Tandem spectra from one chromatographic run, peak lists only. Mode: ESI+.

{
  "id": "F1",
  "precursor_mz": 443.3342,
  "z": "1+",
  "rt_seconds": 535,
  "mzs": [443.3363,437.0019,268.0547],
  "intensities": [1.00,0.03,0.16]
}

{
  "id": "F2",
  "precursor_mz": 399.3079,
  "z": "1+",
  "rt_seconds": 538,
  "mzs": [278.9587,217.1583,217.1072,120.8820,60.0437],
  "intensities": [0.15,0.09,1.00,0.42,0.89]
}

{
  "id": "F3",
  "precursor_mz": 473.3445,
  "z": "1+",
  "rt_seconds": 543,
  "mzs": [473.3471,427.2546,186.2229],
  "intensities": [1.00,0.05,0.16]
}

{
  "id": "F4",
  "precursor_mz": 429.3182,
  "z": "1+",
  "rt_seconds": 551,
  "mzs": [429.3215,176.0487,107.9656],
  "intensities": [1.00,0.09,0.22]
}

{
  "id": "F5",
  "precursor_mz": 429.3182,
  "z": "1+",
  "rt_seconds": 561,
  "mzs": [429.3213,325.1942,269.1076,269.0867],
  "intensities": [1.00,0.06,0.04,0.14]
}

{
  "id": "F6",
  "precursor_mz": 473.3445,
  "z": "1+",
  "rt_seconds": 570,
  "mzs": [473.3459,217.1017],
  "intensities": [1.00,0.15]
}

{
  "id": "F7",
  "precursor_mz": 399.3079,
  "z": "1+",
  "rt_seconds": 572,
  "mzs": [399.3087,283.8502,88.1059,41.2876],
  "intensities": [1.00,0.06,0.35,0.22]
}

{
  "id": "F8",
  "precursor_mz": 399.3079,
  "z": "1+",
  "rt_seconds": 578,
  "mzs": [237.8732,205.9216,104.0979,104.0671,60.0436],
  "intensities": [0.07,0.19,0.09,1.00,0.78]
}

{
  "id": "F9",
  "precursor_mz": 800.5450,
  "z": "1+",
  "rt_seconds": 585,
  "mzs": [796.6498,795.8511,750.4169,732.4509,688.5506,664.3654,655.9139,647.3311,601.0956,569.4485,481.2302],
  "intensities": [0.08,0.42,0.07,1.00,0.20,0.22,0.30,0.32,0.32,0.04,0.07]
}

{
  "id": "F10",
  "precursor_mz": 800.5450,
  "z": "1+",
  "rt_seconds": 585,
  "mzs": [800.5353,782.4640,758.9724,732.9312,732.5672,732.4637,689.5280,664.4114,658.3249,639.9250,628.4921,597.4813,302.0408,197.0774,121.0982,60.0421],
  "intensities": [0.45,0.41,0.27,0.27,0.05,0.98,0.50,0.34,0.81,0.27,0.76,0.61,0.20,0.50,0.46,1.00]
}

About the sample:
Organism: Thapsia garganica
Preparation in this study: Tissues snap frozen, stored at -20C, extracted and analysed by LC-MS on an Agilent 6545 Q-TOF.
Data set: Thapsia Chemical Defense
Tags: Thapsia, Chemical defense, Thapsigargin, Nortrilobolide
